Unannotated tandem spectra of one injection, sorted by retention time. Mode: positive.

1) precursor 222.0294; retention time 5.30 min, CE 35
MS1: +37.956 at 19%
205.067; 5 / 164.110; 2 / 163.002; 100

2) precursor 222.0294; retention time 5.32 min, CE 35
207.097; 3 / 205.084; 4 / 164.075; 3 / 163.055; 100

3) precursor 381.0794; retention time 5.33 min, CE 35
320.911; 2 / 314.027; 9 / 312.930; 14 / 311.922; 100 / 296.072; 3 / 250.055; 3 / 248.950; 3 / 248.052; 39 /
223.167; 3 / 209.156; 4

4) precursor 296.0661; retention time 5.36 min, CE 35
260.036; 24 / 238.073; 4 / 236.994; 100 / 223.015; 8 / 207.207; 2

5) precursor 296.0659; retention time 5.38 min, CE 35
260.112; 9 / 238.108; 5 / 237.004; 100 / 223.059; 4 / 207.156; 6

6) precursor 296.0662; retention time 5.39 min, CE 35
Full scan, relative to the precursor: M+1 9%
260.107; 5 / 238.108; 5 / 236.984; 100 / 207.212; 2

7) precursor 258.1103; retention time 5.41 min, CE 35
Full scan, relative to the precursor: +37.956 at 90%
240.958; 21 / 240.168; 37 / 238.936; 58 / 229.118; 14 / 222.923; 100 / 216.207; 13 / 215.104; 14 / 211.183; 21 /
184.086; 22 / 159.069; 10

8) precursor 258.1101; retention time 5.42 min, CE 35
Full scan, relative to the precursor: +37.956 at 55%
241.142; 32 / 240.200; 28 / 239.021; 42 / 230.109; 5 / 223.070; 100 / 215.134; 11 / 199.138; 22 / 187.162; 11 /
184.177; 24 / 158.999; 17

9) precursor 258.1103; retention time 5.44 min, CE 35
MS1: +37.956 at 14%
241.125; 28 / 240.140; 70 / 239.133; 53 / 237.055; 13 / 223.048; 100 / 215.108; 14 / 213.068; 21 / 199.085; 31 /
159.009; 24 / 125.149; 20

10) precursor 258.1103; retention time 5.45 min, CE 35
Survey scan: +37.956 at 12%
240.906; 39 / 240.167; 29 / 223.110; 83 / 215.217; 19 / 213.263; 13 / 203.259; 14 / 199.190; 24 / 184.191; 54 /
158.954; 100 / 127.953; 11

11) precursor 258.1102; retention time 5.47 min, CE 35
242.049; 16 / 241.261; 16 / 240.263; 35 / 228.225; 13 / 223.127; 100 / 196.995; 21 / 195.166; 13 / 184.021; 21 /
181.227; 20 / 158.965; 92

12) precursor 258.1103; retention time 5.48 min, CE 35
241.146; 18 / 240.157; 45 / 229.060; 24 / 223.083; 68 / 215.240; 26 / 203.244; 21 / 199.140; 11 / 197.212; 31 /
184.211; 42 / 158.995; 100

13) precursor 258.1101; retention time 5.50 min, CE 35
241.293; 8 / 240.146; 24 / 231.026; 6 / 222.849; 25 / 215.913; 6 / 215.223; 20 / 203.162; 22 / 185.153; 9 /
176.999; 7 / 159.039; 100

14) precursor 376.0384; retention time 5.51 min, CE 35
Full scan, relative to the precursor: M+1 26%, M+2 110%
358.248; 3 / 309.002; 13 / 307.907; 100

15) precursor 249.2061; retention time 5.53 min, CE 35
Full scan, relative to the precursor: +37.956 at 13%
231.058; 5 / 175.115; 7 / 174.062; 5 / 173.073; 100 / 115.027; 30 / 101.087; 5

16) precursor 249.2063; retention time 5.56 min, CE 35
231.171; 5 / 175.067; 9 / 174.198; 9 / 173.029; 100 / 115.123; 23

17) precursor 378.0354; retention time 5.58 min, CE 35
311.081; 12 / 309.986; 100 / 309.183; 21 / 308.025; 16

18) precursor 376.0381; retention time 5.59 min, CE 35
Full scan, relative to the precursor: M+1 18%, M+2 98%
308.984; 10 / 307.976; 100

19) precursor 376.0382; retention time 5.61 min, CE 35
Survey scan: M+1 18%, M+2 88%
309.027; 14 / 307.931; 100

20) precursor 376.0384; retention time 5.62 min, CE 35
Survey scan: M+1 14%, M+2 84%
308.988; 12 / 307.921; 100

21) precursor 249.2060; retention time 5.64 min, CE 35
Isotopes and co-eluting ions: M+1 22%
231.132; 6 / 175.054; 6 / 174.138; 5 / 173.013; 100 / 117.077; 12 / 115.013; 29

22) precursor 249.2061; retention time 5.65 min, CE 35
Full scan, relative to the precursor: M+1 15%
231.008; 7 / 175.064; 7 / 174.076; 6 / 173.066; 100 / 115.100; 28 / 101.137; 6

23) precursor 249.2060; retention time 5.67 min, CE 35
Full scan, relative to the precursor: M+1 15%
230.995; 10 / 189.120; 2 / 175.179; 5 / 173.022; 100 / 115.117; 25

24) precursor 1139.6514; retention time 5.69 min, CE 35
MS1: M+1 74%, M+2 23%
1122.589; 28 / 1121.599; 40 / 1112.681; 2 / 1111.604; 4 / 1083.573; 3 / 1082.621; 60 / 1081.555; 100 / 1054.649; 2 /
1053.481; 2 / 1010.485; 4

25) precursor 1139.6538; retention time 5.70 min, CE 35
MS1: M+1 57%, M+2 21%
1122.591; 24 / 1121.640; 39 / 1112.620; 3 / 1111.606; 3 / 1083.575; 6 / 1082.604; 63 / 1081.590; 100 / 1053.699; 3 /
1011.655; 3 / 1010.621; 4

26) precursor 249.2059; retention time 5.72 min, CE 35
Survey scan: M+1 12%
231.009; 7 / 175.013; 9 / 174.137; 6 / 173.114; 100 / 114.976; 37

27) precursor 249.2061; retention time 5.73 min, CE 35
231.134; 6 / 175.075; 5 / 173.037; 100 / 115.011; 31 / 101.113; 6

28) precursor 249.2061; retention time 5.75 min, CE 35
231.011; 6 / 175.119; 6 / 174.170; 5 / 173.016; 100 / 115.112; 30 / 101.017; 7

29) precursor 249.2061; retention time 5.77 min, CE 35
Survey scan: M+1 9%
231.097; 5 / 175.078; 6 / 174.135; 4 / 173.013; 100 / 117.134; 12 / 115.006; 30 / 101.071; 6

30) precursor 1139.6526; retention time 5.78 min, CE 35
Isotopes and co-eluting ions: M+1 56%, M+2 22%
1122.592; 23 / 1121.640; 36 / 1111.667; 3 / 1083.553; 4 / 1082.568; 61 / 1081.588; 100 / 1053.680; 4 / 1011.640; 2 /
1010.481; 4 / 914.460; 2

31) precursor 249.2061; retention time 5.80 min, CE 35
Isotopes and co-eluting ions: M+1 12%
231.174; 5 / 175.078; 6 / 174.166; 5 / 173.063; 100 / 115.047; 29 / 101.118; 5

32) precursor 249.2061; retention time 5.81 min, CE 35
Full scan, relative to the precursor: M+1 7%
231.111; 5 / 175.137; 4 / 174.217; 7 / 173.068; 100 / 117.113; 11

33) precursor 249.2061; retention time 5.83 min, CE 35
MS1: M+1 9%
231.291; 4 / 175.031; 6 / 174.123; 6 / 173.018; 100 / 117.138; 12 / 115.026; 31

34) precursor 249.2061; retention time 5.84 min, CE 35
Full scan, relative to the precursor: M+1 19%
231.228; 4 / 175.002; 7 / 174.051; 7 / 173.069; 100 / 117.130; 11 / 114.997; 32

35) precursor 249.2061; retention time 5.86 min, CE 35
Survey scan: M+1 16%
230.869; 5 / 175.030; 5 / 174.170; 8 / 173.031; 100 / 117.116; 14 / 116.009; 2 / 115.001; 31 / 101.088; 5

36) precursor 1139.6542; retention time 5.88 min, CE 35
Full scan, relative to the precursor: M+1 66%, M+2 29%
1122.595; 25 / 1121.610; 42 / 1083.593; 5 / 1082.588; 66 / 1081.536; 100 / 1053.620; 3 / 1011.509; 2 / 1010.524; 4

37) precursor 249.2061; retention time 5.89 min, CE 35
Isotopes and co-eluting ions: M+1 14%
231.198; 5 / 175.095; 5 / 174.113; 8 / 173.065; 100 / 133.092; 3 / 117.130; 9 / 114.989; 27

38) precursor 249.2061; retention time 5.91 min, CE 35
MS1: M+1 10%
230.887; 6 / 174.922; 8 / 173.982; 5 / 173.001; 100 / 117.049; 13 / 115.043; 28

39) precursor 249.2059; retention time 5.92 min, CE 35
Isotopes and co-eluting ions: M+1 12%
231.054; 4 / 175.079; 6 / 174.175; 6 / 173.038; 100 / 117.124; 10

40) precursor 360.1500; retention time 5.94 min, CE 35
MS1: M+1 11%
342.843; 73 / 342.089; 16 / 324.783; 100 / 324.125; 15 / 306.695; 11 / 289.061; 11 / 276.898; 4 / 198.045; 4 /
180.033; 6 / 163.081; 4

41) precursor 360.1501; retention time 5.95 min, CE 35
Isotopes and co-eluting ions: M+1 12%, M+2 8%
342.985; 68 / 342.263; 26 / 324.801; 100 / 324.063; 23 / 306.984; 11 / 289.006; 11 / 276.772; 5 / 198.216; 5 /
180.048; 6 / 127.146; 3

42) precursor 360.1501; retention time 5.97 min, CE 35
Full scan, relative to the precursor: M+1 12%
342.951; 78 / 342.231; 20 / 324.846; 100 / 324.147; 39 / 306.897; 12 / 288.888; 17 / 276.837; 6 / 198.136; 8 /
180.022; 6 / 163.095; 4

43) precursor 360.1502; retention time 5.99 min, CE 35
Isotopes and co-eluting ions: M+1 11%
342.991; 67 / 342.307; 24 / 324.895; 100 / 324.012; 17 / 306.885; 11 / 288.884; 14 / 276.873; 4 / 198.059; 6 /
180.107; 6 / 163.112; 4

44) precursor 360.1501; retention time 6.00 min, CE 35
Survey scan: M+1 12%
342.685; 84 / 324.866; 100 / 324.026; 16 / 306.832; 12 / 288.985; 11 / 277.014; 3 / 276.346; 3 / 198.175; 6 /
180.085; 5 / 163.202; 3

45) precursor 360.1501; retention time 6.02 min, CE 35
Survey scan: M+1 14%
342.686; 79 / 324.767; 100 / 324.032; 7 / 306.754; 13 / 288.877; 13 / 276.943; 4 / 276.301; 3 / 198.171; 4 /
180.048; 7 / 162.990; 3

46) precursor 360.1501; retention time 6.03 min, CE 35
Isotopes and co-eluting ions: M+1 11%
342.829; 70 / 342.054; 17 / 324.798; 100 / 324.141; 26 / 306.825; 12 / 306.222; 2 / 289.135; 10 / 198.112; 6 /
180.082; 6 / 163.041; 4

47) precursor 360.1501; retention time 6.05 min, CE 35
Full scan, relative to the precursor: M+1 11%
342.780; 65 / 341.941; 11 / 324.747; 100 / 306.807; 11 / 289.015; 11 / 276.706; 5 / 258.843; 3 / 198.141; 5 /
180.030; 6 / 162.976; 4

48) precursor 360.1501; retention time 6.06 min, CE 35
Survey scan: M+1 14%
342.751; 79 / 341.935; 9 / 324.876; 100 / 324.125; 13 / 306.973; 10 / 306.161; 5 / 288.984; 13 / 276.799; 6 /
198.131; 6 / 180.076; 7

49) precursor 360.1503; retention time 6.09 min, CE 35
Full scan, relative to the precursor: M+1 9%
342.794; 82 / 342.111; 15 / 324.958; 100 / 324.090; 22 / 307.016; 12 / 306.244; 4 / 289.010; 13 / 276.852; 6 /
198.145; 7 / 180.028; 6

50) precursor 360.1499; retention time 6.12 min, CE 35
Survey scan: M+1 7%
342.831; 76 / 342.221; 18 / 324.853; 100 / 324.146; 28 / 306.963; 10 / 289.009; 13 / 276.897; 6 / 198.134; 7 /
180.052; 6 / 163.054; 4

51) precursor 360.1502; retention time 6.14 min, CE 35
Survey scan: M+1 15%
342.948; 66 / 342.162; 20 / 324.879; 100 / 323.960; 12 / 306.989; 11 / 306.170; 3 / 289.122; 9 / 276.802; 4 /
198.100; 5 / 180.033; 6

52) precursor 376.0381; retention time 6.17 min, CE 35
309.011; 12 / 307.979; 100

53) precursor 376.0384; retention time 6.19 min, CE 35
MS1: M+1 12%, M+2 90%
308.957; 12 / 307.933; 100

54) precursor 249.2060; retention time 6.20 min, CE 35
231.041; 6 / 230.035; 5 / 174.986; 9 / 174.074; 4 / 173.039; 100 / 117.154; 13 / 114.991; 27

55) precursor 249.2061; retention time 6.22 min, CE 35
231.040; 7 / 230.126; 6 / 175.215; 6 / 174.193; 7 / 173.041; 100 / 115.049; 27

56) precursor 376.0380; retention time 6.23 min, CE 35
308.929; 12 / 307.942; 100

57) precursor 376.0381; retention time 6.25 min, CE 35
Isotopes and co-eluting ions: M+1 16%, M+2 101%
308.918; 12 / 307.927; 100

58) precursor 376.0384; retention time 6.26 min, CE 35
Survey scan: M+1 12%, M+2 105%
309.009; 11 / 307.937; 100

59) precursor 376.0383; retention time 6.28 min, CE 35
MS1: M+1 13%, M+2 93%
308.990; 11 / 307.974; 100

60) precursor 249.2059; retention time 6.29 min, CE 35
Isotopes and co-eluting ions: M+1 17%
230.991; 7 / 230.021; 4 / 175.016; 6 / 174.061; 4 / 173.015; 100 / 117.135; 11 / 114.981; 32 / 101.077; 6

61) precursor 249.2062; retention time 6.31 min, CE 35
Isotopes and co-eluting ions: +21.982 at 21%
231.137; 8 / 230.069; 5 / 175.163; 7 / 174.164; 5 / 173.049; 100 / 117.089; 11 / 114.966; 32

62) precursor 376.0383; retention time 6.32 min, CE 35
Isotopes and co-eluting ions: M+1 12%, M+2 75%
309.010; 12 / 307.976; 100

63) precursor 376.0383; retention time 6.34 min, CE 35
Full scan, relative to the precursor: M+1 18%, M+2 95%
308.986; 12 / 307.968; 100

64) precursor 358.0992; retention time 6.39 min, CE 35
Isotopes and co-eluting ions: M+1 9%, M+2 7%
325.008; 13 / 196.016; 100 / 128.150; 3

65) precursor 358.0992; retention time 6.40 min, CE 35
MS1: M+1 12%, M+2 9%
325.147; 14 / 196.045; 100 / 132.142; 2 / 128.134; 3

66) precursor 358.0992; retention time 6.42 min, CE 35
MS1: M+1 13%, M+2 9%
325.026; 15 / 196.127; 100 / 128.116; 3

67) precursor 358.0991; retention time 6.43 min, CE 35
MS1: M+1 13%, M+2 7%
325.010; 13 / 196.080; 100 / 128.068; 4

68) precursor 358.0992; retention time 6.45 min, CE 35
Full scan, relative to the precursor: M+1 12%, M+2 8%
325.037; 15 / 196.053; 100 / 132.200; 2 / 128.196; 3

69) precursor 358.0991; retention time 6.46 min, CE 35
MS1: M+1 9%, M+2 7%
325.141; 15 / 196.133; 100 / 128.158; 3

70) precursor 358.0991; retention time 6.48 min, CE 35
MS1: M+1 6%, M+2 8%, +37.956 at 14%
325.057; 14 / 196.042; 100 / 128.126; 3

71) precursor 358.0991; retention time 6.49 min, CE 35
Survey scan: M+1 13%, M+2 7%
325.055; 15 / 196.039; 100

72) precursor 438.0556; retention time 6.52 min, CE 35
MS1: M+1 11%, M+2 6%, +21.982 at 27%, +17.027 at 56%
420.981; 3 / 419.018; 2 / 357.851; 100 / 333.959; 4 / 303.117; 2 / 293.062; 3 / 275.883; 13 / 275.260; 5 /
196.144; 19

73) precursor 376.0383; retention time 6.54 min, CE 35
308.931; 12 / 307.896; 100

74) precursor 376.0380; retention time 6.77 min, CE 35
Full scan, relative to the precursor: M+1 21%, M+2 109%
309.015; 11 / 307.979; 100

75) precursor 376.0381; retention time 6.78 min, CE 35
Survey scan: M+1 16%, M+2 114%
308.996; 10 / 307.956; 100

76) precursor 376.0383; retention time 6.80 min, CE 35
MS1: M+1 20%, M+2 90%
308.976; 11 / 307.904; 100

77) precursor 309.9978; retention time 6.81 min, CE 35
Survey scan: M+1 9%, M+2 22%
282.966; 14 / 282.010; 100 / 281.153; 17 / 267.940; 57 / 247.152; 17 / 246.077; 64 / 245.090; 18 / 244.029; 39 /
204.120; 22 / 201.954; 14

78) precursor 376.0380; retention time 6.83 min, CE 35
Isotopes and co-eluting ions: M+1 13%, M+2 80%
309.004; 11 / 307.956; 100

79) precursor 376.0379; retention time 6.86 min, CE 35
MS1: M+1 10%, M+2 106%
308.966; 12 / 307.945; 100

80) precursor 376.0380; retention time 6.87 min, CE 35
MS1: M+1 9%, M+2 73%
309.023; 12 / 307.939; 100

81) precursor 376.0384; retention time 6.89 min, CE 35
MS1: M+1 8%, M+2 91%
308.997; 13 / 307.940; 100

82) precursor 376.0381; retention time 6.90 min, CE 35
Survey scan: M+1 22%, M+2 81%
309.017; 12 / 307.923; 100

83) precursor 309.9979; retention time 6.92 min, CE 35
283.063; 12 / 282.000; 100 / 281.280; 20 / 267.922; 62 / 247.163; 20 / 246.042; 69 / 245.096; 25 / 244.047; 42 /
203.997; 22 / 202.038; 13

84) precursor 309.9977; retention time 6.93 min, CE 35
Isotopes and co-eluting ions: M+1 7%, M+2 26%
283.096; 12 / 281.987; 100 / 281.076; 16 / 267.915; 59 / 247.112; 18 / 246.066; 64 / 245.075; 23 / 244.054; 33 /
204.048; 20 / 201.997; 11

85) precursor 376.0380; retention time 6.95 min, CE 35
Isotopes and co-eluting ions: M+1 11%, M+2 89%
308.909; 13 / 307.927; 100

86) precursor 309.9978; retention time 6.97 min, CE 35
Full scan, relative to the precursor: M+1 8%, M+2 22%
282.997; 11 / 282.024; 100 / 281.061; 15 / 267.943; 63 / 247.074; 16 / 246.009; 67 / 245.069; 21 / 244.044; 37 /
204.105; 23 / 202.003; 14

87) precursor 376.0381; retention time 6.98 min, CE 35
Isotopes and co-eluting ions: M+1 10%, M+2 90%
308.929; 12 / 307.919; 100

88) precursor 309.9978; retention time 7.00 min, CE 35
282.996; 11 / 282.014; 100 / 280.977; 13 / 267.926; 52 / 247.059; 16 / 246.096; 56 / 245.189; 21 / 244.037; 30 /
204.007; 19 / 202.079; 14

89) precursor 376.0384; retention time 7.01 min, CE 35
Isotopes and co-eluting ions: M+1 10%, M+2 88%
309.031; 13 / 307.948; 100

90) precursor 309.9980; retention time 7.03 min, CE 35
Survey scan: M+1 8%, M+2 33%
283.101; 13 / 281.964; 100 / 280.979; 13 / 267.928; 62 / 247.025; 22 / 246.036; 67 / 245.053; 24 / 244.043; 43 /
204.081; 22 / 202.039; 18

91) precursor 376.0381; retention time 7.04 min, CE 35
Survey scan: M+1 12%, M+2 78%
308.968; 12 / 307.965; 100

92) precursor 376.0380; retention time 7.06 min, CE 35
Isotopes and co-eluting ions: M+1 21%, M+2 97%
308.950; 12 / 307.920; 100

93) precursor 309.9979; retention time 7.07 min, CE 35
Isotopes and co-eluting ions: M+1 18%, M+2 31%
283.093; 13 / 282.073; 100 / 281.242; 18 / 267.961; 68 / 247.122; 19 / 245.994; 74 / 245.008; 24 / 244.019; 46 /
204.075; 23 / 201.989; 16

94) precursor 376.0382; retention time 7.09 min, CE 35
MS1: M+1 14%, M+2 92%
309.033; 12 / 307.932; 100

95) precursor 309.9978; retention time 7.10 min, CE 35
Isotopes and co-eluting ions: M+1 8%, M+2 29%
283.001; 12 / 281.993; 100 / 281.153; 23 / 267.922; 73 / 247.043; 17 / 246.048; 67 / 245.077; 24 / 244.090; 43 /
204.097; 23 / 202.054; 17

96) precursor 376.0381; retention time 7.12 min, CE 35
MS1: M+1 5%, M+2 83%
308.928; 12 / 307.941; 100

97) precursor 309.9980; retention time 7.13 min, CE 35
283.024; 11 / 282.026; 100 / 281.170; 20 / 267.971; 62 / 247.153; 20 / 246.009; 62 / 245.104; 26 / 244.011; 32 /
203.997; 24 / 202.045; 14

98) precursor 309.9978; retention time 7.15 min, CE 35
281.977; 100 / 281.224; 20 / 267.924; 71 / 267.130; 12 / 247.161; 15 / 246.094; 66 / 245.091; 21 / 244.017; 40 /
203.998; 19 / 201.982; 12

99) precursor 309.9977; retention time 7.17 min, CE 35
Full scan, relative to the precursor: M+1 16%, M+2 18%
283.129; 12 / 282.049; 100 / 281.131; 15 / 267.984; 63 / 247.059; 18 / 246.077; 67 / 245.185; 25 / 244.061; 39 /
203.998; 19 / 202.079; 13

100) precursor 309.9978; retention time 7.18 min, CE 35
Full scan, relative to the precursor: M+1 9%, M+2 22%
282.060; 100 / 281.129; 18 / 267.965; 52 / 247.097; 17 / 246.067; 60 / 245.085; 21 / 244.042; 34 / 204.053; 19 /
202.044; 12 / 177.015; 9

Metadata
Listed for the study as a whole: Arabidopsis thaliana, blank sample
Acquired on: LTQ-FT (Thermo Fisher Scientific)
Sample: ecotype: Col-0; genotype: wild-type; tissue: leaf; organism: Arabidopsis thaliana
Data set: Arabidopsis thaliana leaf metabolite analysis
